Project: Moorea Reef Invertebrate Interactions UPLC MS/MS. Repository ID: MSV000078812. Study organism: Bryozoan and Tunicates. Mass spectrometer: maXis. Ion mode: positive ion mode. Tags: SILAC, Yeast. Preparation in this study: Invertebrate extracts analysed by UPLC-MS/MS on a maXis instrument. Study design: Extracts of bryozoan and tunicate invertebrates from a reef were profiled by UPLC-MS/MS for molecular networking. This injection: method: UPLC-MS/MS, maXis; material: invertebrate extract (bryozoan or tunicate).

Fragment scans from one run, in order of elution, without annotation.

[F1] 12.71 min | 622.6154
90.974, 15% | 158.967, 18% | 161.135, 14% | 216.921, 24% | 226.954, 35% | 233.936, 15% | 242.921, 15% | 253.101, 12% | 254.077, 15% | 270.978, 11% | 282.007, 11% | 284.917, 12% | 294.941, 16% | 311.154, 12% | 311.296, 35% | 313.326, 14% | 322.322, 17% | 338.344, 13% | 340.353, 10% | 351.234, 18% | 422.266, 11% | 430.913, 16% | 439.227, 15% | 448.846, 11% | 487.369, 11% | 501.361, 15% | 552.411, 15% | 553.290, 12% | 557.490, 12% | 583.484, 14% | 589.770, 18% | 619.390, 14% | 619.527, 16% | 620.390, 19% | 620.430, 15% | 622.616, 100%

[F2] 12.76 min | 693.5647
108.120, 20% | 115.088, 44% | 133.097, 24% | 179.145, 21% | 184.072, 57% | 216.919, 23% | 218.924, 28% | 223.134, 26% | 226.952, 48% | 254.280, 25% | 263.267, 29% | 285.062, 26% | 313.267, 24% | 333.244, 23% | 352.891, 25% | 379.329, 66% | 380.335, 39% | 388.248, 28% | 397.341, 43% | 413.278, 23% | 415.339, 45% | 421.278, 28% | 431.918, 22% | 440.805, 21% | 501.656, 21% | 538.580, 39% | 539.612, 23% | 540.592, 27% | 622.474, 21% | 642.370, 23% | 651.434, 23% | 653.442, 21% | 690.949, 21% | 691.012, 21% | 691.606, 26% | 693.562, 100%

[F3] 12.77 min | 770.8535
73.979, 8% | 90.010, 10% | 120.968, 7% | 125.006, 10% | 139.033, 8% | 140.025, 9% | 142.932, 7% | 147.117, 7% | 149.046, 8% | 158.964, 7% | 184.073, 76% | 185.079, 7% | 205.136, 7% | 207.995, 8% | 209.999, 7% | 213.193, 8% | 226.950, 100% | 227.954, 12% | 294.940, 13% | 333.941, 7% | 335.254, 8% | 362.926, 57% | 363.940, 12% | 430.915, 60% | 436.348, 7% | 504.998, 8% | 598.897, 7% | 617.521, 7% | 655.483, 8% | 709.485, 7% | 767.332, 8% | 767.475, 10% | 767.732, 13% | 767.774, 8% | 768.593, 20% | 768.743, 7%

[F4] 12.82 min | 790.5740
131.979, 34% | 145.111, 29% | 158.964, 71% | 184.027, 45% | 184.071, 79% | 216.914, 31% | 226.951, 90% | 243.938, 30% | 294.930, 28% | 319.109, 30% | 343.246, 26% | 361.866, 28% | 481.232, 30% | 563.366, 37% | 566.869, 31% | 577.966, 29% | 595.838, 37% | 608.530, 29% | 709.381, 51% | 710.284, 35% | 710.366, 39% | 711.385, 48% | 712.352, 29% | 712.388, 26% | 719.558, 34% | 725.509, 29% | 726.441, 27% | 731.495, 65% | 732.497, 65% | 733.496, 55% | 734.516, 29% | 736.576, 26% | 737.580, 26% | 787.620, 31% | 788.553, 28% | 790.569, 100%

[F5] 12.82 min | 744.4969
120.970, 11% | 145.999, 16% | 184.072, 32% | 230.931, 8% | 265.959, 12% | 270.986, 9% | 271.975, 8% | 279.271, 8% | 314.281, 9% | 336.931, 10% | 365.082, 8% | 385.271, 9% | 399.215, 8% | 434.894, 9% | 445.111, 8% | 461.332, 8% | 466.241, 11% | 476.948, 8% | 479.219, 8% | 489.347, 8% | 540.883, 8% | 582.519, 10% | 592.487, 8% | 603.486, 7% | 606.542, 8% | 679.016, 9% | 681.548, 8% | 701.448, 17% | 709.382, 100% | 710.392, 8% | 710.448, 8% | 715.531, 8% | 723.608, 7% | 727.369, 8% | 741.599, 10% | 744.490, 13%

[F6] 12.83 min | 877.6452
107.086, 23% | 145.102, 24% | 175.953, 22% | 183.111, 21% | 187.135, 23% | 201.129, 51% | 201.223, 30% | 226.950, 100% | 239.155, 34% | 243.937, 25% | 245.162, 26% | 327.230, 22% | 331.234, 23% | 341.216, 25% | 359.260, 51% | 374.302, 21% | 385.263, 23% | 402.923, 21% | 407.295, 26% | 413.253, 22% | 418.962, 21% | 420.881, 22% | 430.913, 38% | 461.802, 23% | 472.897, 24% | 474.970, 22% | 498.910, 27% | 634.845, 26% | 692.831, 30% | 702.924, 26% | 739.597, 22% | 745.428, 25% | 810.578, 21% | 834.271, 39% | 857.598, 30% | 875.608, 27%

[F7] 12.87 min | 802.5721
113.033, 22% | 134.110, 19% | 135.017, 28% | 136.993, 21% | 137.103, 25% | 158.963, 46% | 168.035, 23% | 212.123, 27% | 226.949, 100% | 256.977, 26% | 261.010, 21% | 265.988, 24% | 268.961, 29% | 294.938, 21% | 302.213, 23% | 308.144, 25% | 333.944, 26% | 346.409, 24% | 362.928, 62% | 430.911, 49% | 434.902, 26% | 445.330, 21% | 452.295, 24% | 465.222, 21% | 474.307, 23% | 498.892, 37% | 538.402, 21% | 620.534, 21% | 649.599, 21% | 661.842, 27% | 732.486, 22% | 736.626, 27% | 738.587, 23% | 743.518, 35% | 778.945, 28% | 787.794, 19%

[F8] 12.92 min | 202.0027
103.968, 44% | 121.967, 100% | 172.101, 73%

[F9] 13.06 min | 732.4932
120.970, 34% | 149.130, 31% | 158.964, 47% | 164.006, 57% | 184.070, 33% | 226.951, 54% | 228.952, 49% | 240.917, 26% | 256.970, 33% | 330.287, 26% | 352.895, 35% | 357.088, 37% | 362.930, 100% | 366.900, 28% | 375.349, 26% | 385.197, 30% | 403.219, 35% | 405.911, 32% | 430.918, 39% | 432.922, 28% | 456.968, 31% | 463.212, 28% | 463.874, 28% | 523.502, 26% | 577.547, 33% | 624.961, 26% | 662.425, 28% | 665.454, 31% | 689.455, 76% | 690.462, 27% | 691.471, 43% | 692.443, 35% | 692.836, 28% | 729.546, 31% | 730.602, 37% | 732.483, 37%

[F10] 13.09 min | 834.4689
158.966, 16% | 184.074, 26% | 216.929, 9% | 226.949, 83% | 228.955, 10% | 286.066, 9% | 294.935, 30% | 353.066, 10% | 362.925, 75% | 363.923, 11% | 367.007, 9% | 368.258, 9% | 381.450, 9% | 420.888, 14% | 422.875, 9% | 428.789, 13% | 430.912, 100% | 431.916, 11% | 498.901, 26% | 502.862, 9% | 553.668, 10% | 566.863, 17% | 566.908, 11% | 632.476, 11% | 634.881, 15% | 665.997, 9% | 705.473, 11% | 709.486, 9% | 760.825, 9% | 762.524, 9% | 765.588, 9% | 766.469, 30% | 766.554, 10% | 767.487, 11% | 830.655, 9% | 831.638, 11%

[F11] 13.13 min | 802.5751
90.974, 10% | 134.161, 13% | 158.962, 24% | 174.939, 10% | 184.072, 50% | 202.040, 11% | 226.951, 100% | 242.923, 11% | 286.982, 11% | 294.936, 11% | 295.949, 10% | 362.926, 52% | 363.927, 15% | 365.101, 11% | 430.914, 29% | 437.192, 10% | 444.940, 10% | 498.904, 30% | 499.906, 14% | 503.872, 10% | 566.877, 23% | 567.886, 12% | 585.529, 9% | 599.536, 9% | 634.863, 12% | 634.970, 11% | 702.865, 16% | 741.452, 11% | 743.506, 24% | 744.507, 17% | 745.505, 26% | 746.522, 18% | 770.875, 11% | 774.615, 10% | 800.498, 9% | 802.571, 25%

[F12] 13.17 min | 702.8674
158.964, 14% | 184.073, 3% | 195.003, 3% | 226.951, 100% | 227.953, 6% | 294.939, 13% | 362.924, 36% | 363.929, 5% | 430.914, 28% | 498.907, 2% | 502.877, 3%

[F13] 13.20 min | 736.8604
72.085, 16% | 143.032, 17% | 158.964, 27% | 184.072, 35% | 201.161, 16% | 212.256, 15% | 226.949, 100% | 228.964, 32% | 242.930, 18% | 252.851, 16% | 294.938, 16% | 359.256, 88% | 360.259, 55% | 361.261, 17% | 362.263, 14% | 362.927, 58% | 363.930, 18% | 378.274, 61% | 430.913, 40% | 460.405, 17% | 464.859, 14% | 483.278, 17% | 498.903, 19% | 509.184, 16% | 515.894, 16% | 549.526, 34% | 550.532, 19% | 552.560, 15% | 566.883, 26% | 574.924, 14% | 595.505, 27% | 642.772, 15% | 702.854, 18% | 734.497, 21% | 734.543, 15% | 734.605, 15%

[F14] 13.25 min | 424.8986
124.997, 35% | 140.986, 28% | 150.030, 31% | 154.940, 28% | 179.984, 29% | 184.077, 65% | 189.050, 34% | 191.074, 33% | 192.103, 27% | 192.912, 28% | 220.933, 100% | 221.941, 29% | 224.058, 28% | 226.939, 29% | 231.076, 38% | 232.924, 62% | 235.002, 38% | 239.001, 28% | 243.949, 29% | 245.106, 28% | 250.939, 57% | 252.143, 38% | 252.874, 27% | 252.934, 28% | 253.133, 38% | 265.268, 33% | 286.903, 29% | 288.922, 30% | 310.039, 40% | 327.207, 28% | 339.224, 28% | 343.194, 29% | 350.886, 45% | 359.211, 28% | 360.362, 28% | 376.842, 35%

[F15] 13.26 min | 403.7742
104.106, 31% | 129.052, 9% | 157.036, 11% | 184.069, 31% | 208.003, 16% | 214.918, 13% | 220.931, 9% | 221.914, 10% | 222.098, 9% | 232.924, 19% | 250.934, 15% | 267.155, 9% | 288.927, 10% | 290.340, 13% | 316.881, 9% | 323.726, 9% | 327.160, 10% | 339.216, 8% | 340.228, 8% | 341.178, 24% | 343.192, 100% | 343.248, 14% | 344.195, 39% | 357.900, 8% | 359.176, 9% | 359.236, 10% | 361.204, 40% | 361.272, 10% | 362.207, 9% | 362.892, 9% | 363.207, 14% | 370.215, 9% | 370.280, 10% | 371.759, 9% | 386.236, 8%

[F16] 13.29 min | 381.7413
166.150, 10% | 180.040, 8% | 185.994, 10% | 195.946, 9% | 202.000, 9% | 204.820, 9% | 225.095, 9% | 229.034, 10% | 232.923, 9% | 241.884, 8% | 250.938, 8% | 252.150, 9% | 266.150, 8% | 279.161, 9% | 295.182, 9% | 295.867, 9% | 300.921, 10% | 311.185, 12% | 312.175, 9% | 315.890, 9% | 319.951, 8% | 320.043, 13% | 320.374, 10% | 321.158, 9% | 337.903, 9% | 341.177, 100% | 342.904, 8% | 345.180, 8% | 359.154, 9% | 359.184, 17% | 360.199, 9% | 367.365, 8% | 371.264, 10% | 373.240, 10% | 375.746, 9%

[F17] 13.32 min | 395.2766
107.086, 43% | 124.997, 68% | 138.962, 39% | 162.948, 40% | 165.044, 49% | 184.092, 42% | 202.127, 39% | 202.894, 41% | 212.978, 37% | 233.057, 39% | 245.124, 48% | 250.932, 42% | 252.146, 37% | 254.144, 46% | 261.160, 43% | 265.142, 44% | 266.958, 38% | 275.148, 54% | 276.152, 55% | 282.023, 43% | 284.158, 46% | 288.983, 40% | 293.180, 37% | 312.038, 39% | 317.178, 59% | 321.230, 38% | 327.225, 48% | 335.301, 48% | 341.194, 41% | 341.907, 37% | 343.199, 43% | 367.193, 80% | 375.237, 38% | 386.204, 70% | 386.263, 40% | 386.763, 100%

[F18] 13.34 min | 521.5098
164.067, 36% | 184.073, 45% | 223.011, 44% | 263.021, 67% | 291.066, 47% | 314.104, 42% | 332.687, 56% | 343.191, 42% | 352.655, 60% | 379.107, 71% | 383.714, 51% | 386.657, 51% | 390.779, 48% | 395.290, 65% | 404.833, 42% | 405.262, 45% | 410.875, 37% | 415.844, 41% | 416.850, 40% | 417.062, 48% | 424.472, 86% | 429.184, 57% | 438.951, 39% | 442.486, 55% | 451.489, 49% | 452.002, 55% | 463.701, 46% | 464.957, 70% | 470.506, 62% | 471.233, 48% | 480.463, 55% | 498.540, 47% | 499.002, 53% | 502.742, 39% | 507.500, 100% | 508.861, 42%

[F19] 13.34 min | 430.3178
124.007, 57% | 125.006, 43% | 158.967, 51% | 184.073, 43% | 215.032, 49% | 223.960, 49% | 245.174, 53% | 245.950, 45% | 257.956, 44% | 282.136, 47% | 288.925, 43% | 302.693, 47% | 302.835, 43% | 304.173, 47% | 305.197, 47% | 308.335, 50% | 321.839, 62% | 340.988, 50% | 341.176, 78% | 343.191, 51% | 346.012, 46% | 346.901, 49% | 365.750, 48% | 365.929, 55% | 370.023, 59% | 370.857, 55% | 379.869, 47% | 381.831, 100% | 392.353, 49% | 400.885, 48% | 403.782, 57% | 406.712, 45% | 407.238, 45% | 408.303, 93% | 409.763, 48% | 415.309, 47%

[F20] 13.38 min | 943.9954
185.076, 14% | 240.137, 16% | 263.125, 14% | 368.911, 17% | 490.861, 11% | 555.317, 19% | 578.530, 8% | 583.901, 4% | 683.641, 7% | 714.471, 13% | 765.556, 6% | 768.575, 13% | 783.730, 12% | 784.671, 12% | 790.549, 10% | 792.625, 14% | 805.619, 5% | 809.287, 11% | 810.622, 13% | 813.110, 2% | 825.607, 8% | 843.661, 11% | 850.161, 17% | 852.645, 13% | 869.043, 8% | 943.993, 100%

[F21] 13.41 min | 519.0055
132.047, 27% | 256.071, 24% | 265.138, 28% | 279.703, 28% | 327.836, 28% | 353.115, 26% | 361.049, 27% | 370.226, 27% | 380.266, 24% | 391.247, 34% | 391.790, 34% | 395.472, 32% | 400.161, 27% | 423.275, 26% | 424.324, 23% | 424.473, 36% | 429.057, 26% | 433.476, 33% | 434.869, 32% | 436.816, 38% | 441.125, 30% | 442.482, 51% | 448.146, 30% | 451.492, 100% | 458.836, 29% | 463.231, 26% | 474.804, 25% | 478.726, 30% | 480.477, 35% | 481.157, 27% | 492.215, 35% | 498.487, 29% | 498.652, 35% | 499.496, 31% | 507.496, 31% | 516.490, 31%

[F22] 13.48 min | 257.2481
116.911, 23% | 128.896, 23% | 134.080, 34% | 134.941, 31% | 140.925, 27% | 142.011, 21% | 145.104, 25% | 149.013, 19% | 149.899, 17% | 152.064, 19% | 152.955, 24% | 153.135, 18% | 158.932, 30% | 159.943, 17% | 166.956, 18% | 166.992, 31% | 174.981, 18% | 178.966, 31% | 180.919, 27% | 183.911, 23% | 184.908, 23% | 194.911, 24% | 198.933, 24% | 200.927, 17% | 201.915, 29% | 215.035, 21% | 215.893, 27% | 216.927, 28% | 218.933, 21% | 227.999, 27% | 234.947, 100% | 236.948, 40% | 247.084, 22% | 248.941, 34% | 252.949, 18% | 254.946, 20%

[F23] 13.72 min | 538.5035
95.008, 28% | 150.970, 32% | 230.937, 30% | 256.142, 34% | 282.973, 37% | 329.925, 35% | 332.843, 30% | 368.886, 44% | 368.953, 29% | 369.878, 29% | 379.929, 38% | 386.476, 100% | 387.233, 28% | 387.394, 33% | 387.903, 28% | 392.833, 30% | 395.488, 35% | 395.991, 30% | 404.498, 35% | 405.771, 28% | 406.986, 33% | 424.980, 46% | 425.488, 30% | 425.887, 39% | 432.314, 28% | 433.916, 31% | 442.489, 39% | 446.854, 32% | 448.744, 37% | 448.900, 33% | 451.491, 52% | 453.954, 29% | 462.833, 35% | 480.473, 62% | 498.501, 43% | 531.093, 33%

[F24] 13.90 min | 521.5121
247.722, 41% | 324.231, 23% | 359.256, 23% | 386.474, 37% | 395.485, 34% | 395.982, 26% | 397.991, 37% | 405.895, 29% | 411.887, 34% | 413.285, 26% | 413.864, 22% | 414.815, 31% | 416.169, 33% | 417.879, 22% | 424.478, 56% | 425.336, 27% | 433.485, 39% | 441.480, 28% | 441.819, 33% | 442.489, 51% | 446.799, 23% | 446.867, 28% | 451.497, 28% | 451.981, 39% | 459.194, 22% | 460.841, 26% | 462.003, 32% | 466.507, 26% | 480.478, 28% | 483.473, 23% | 489.483, 36% | 498.484, 100% | 499.487, 22% | 499.523, 26% | 507.497, 26% | 507.984, 36%

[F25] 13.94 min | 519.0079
164.965, 36% | 310.070, 29% | 310.992, 32% | 319.183, 30% | 386.476, 39% | 386.654, 38% | 395.476, 44% | 395.981, 44% | 396.485, 29% | 399.397, 29% | 404.998, 42% | 417.863, 55% | 421.338, 33% | 422.367, 44% | 426.946, 32% | 433.479, 31% | 436.866, 29% | 440.912, 34% | 442.506, 40% | 443.003, 33% | 451.490, 75% | 452.937, 31% | 465.858, 34% | 480.480, 47% | 480.983, 48% | 493.120, 33% | 498.496, 100% | 498.549, 48% | 499.016, 38% | 499.065, 32% | 500.514, 30% | 500.999, 35% | 502.893, 33% | 507.496, 64% | 508.005, 65% | 516.508, 45%
